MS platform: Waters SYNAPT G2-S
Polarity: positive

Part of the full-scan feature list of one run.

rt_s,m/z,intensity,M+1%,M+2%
1193,1171.303,6.8e2,-,-
1193,1196.067,5.3e2,-,-
1193,710.196,4.2e2,-,-
1193,658.055,3.6e2,-,-
1193,983.260,8.0e2,-,-
1193,519.975,4.2e2,-,-
1193,124.085,3.8e2,-,-
1194,1058.260,4.7e2,-,-
1194,1098.304,7.4e2,-,-
1194,391.047,5.6e2,-,-
1194,1194.053,4.1e2,-,-
1195,763.200,5.1e2,-,-
1195,326.371,4.4e2,-,-
1197,336.088,4.8e2,-,-
1197,349.106,4.0e2,-,-
1197,711.053,7.3e2,57,-
1197,802.231,5.8e2,-,-
1197,1198.055,5.8e2,-,-
1198,1128.301,8.0e2,-,-
1198,1194.062,6.0e2,-,-
1198,1128.274,4.9e2,-,-
1198,1025.266,4.3e2,-,-
1199,191.071,4.8e2,-,-
1200,133.029,4.2e2,-,-
1201,442.168,4.3e2,-,-
1201,1171.330,4.1e2,-,-
1202,689.188,3.9e2,-,-
1203,1128.308,3.6e2,-,-
1204,713.051,8.4e2,-,-
1204,115.019,5.8e2,-,-
1204,1192.061,5.2e2,-,-
1204,362.361,4.5e2,-,-
1204,1190.077,4.1e2,-,-
1204,466.973,3.7e2,-,-
1204,876.256,5.9e2,-,-
1204,393.046,4.6e2,-,-
1205,1097.282,4.5e2,-,-
1205,800.221,4.3e2,-,-
1207,836.225,5.6e2,-,-
1207,614.169,7.1e2,-,-
1207,658.051,4.8e2,-,-
1207,1132.300,4.4e2,-,-
1207,285.329,4.3e2,-,-
1207,1026.279,4.1e2,-,-
1208,1132.286,5.0e2,-,-
1208,713.042,4.3e2,-,-
1208,952.255,3.9e2,-,-
1208,551.618,3.9e2,-,-
1208,263.102,3.7e2,-,-
1208,495.055,6.6e2,-,-
1208,1192.066,6.1e2,-,-
1208,1170.333,4.6e2,-,-
1208,141.033,3.9e2,-,-
1208,237.020,3.9e2,-,-
1208,1170.301,3.9e2,-,-
1208,119.014,5.0e2,-,-
1208,752.221,3.7e2,-,-
1209,281.045,4.6e2,-,-
1209,1194.072,4.4e2,-,-
1209,517.980,3.8e2,-,-
1209,503.040,8.2e2,-,-
1209,230.243,4.3e2,-,-
1210,141.034,5.8e2,-,-
1211,1196.065,6.5e2,-,-
1211,517.975,4.1e2,-,-
1212,1171.328,5.9e2,-,-
1215,951.260,8.2e2,-,-
1215,249.071,5.5e2,-,-
1215,362.366,4.2e2,-,-
1215,910.246,3.9e2,-,-
1215,1190.061,3.7e2,-,-
1215,710.185,3.7e2,62,-
1215,355.062,5.6e2,-,-
1215,521.972,5.1e2,-,-
1217,715.042,4.8e2,-,-
1217,713.049,7.1e2,-,-
1217,1132.294,4.4e2,-,-
1217,103.019,3.6e2,-,-
1218,1057.280,7.3e2,-,-
1218,1172.312,7.3e2,-,-
1218,800.239,7.3e2,-,-
1218,1099.305,5.6e2,-,-
1218,191.069,5.6e2,-,-
1218,182.187,5.3e2,-,-
1219,984.251,7.9e2,-,-
1219,389.046,4.4e2,-,-
1219,338.045,3.8e2,-,-
1219,495.050,6.4e2,-,-
1220,1025.266,5.1e2,-,-
1220,519.976,4.8e2,-,-
1222,1133.286,3.6e2,-,-
1223,554.045,3.9e2,-,-
1223,689.183,3.7e2,-,-
1223,1097.307,8.8e2,80,-
1223,1058.275,6.3e2,-,-
1223,1198.049,4.4e2,-,-
1223,950.275,5.4e2,58,-
1223,236.054,5.3e2,-,-
1223,550.051,4.2e2,-,-
1223,658.051,3.6e2,-,-
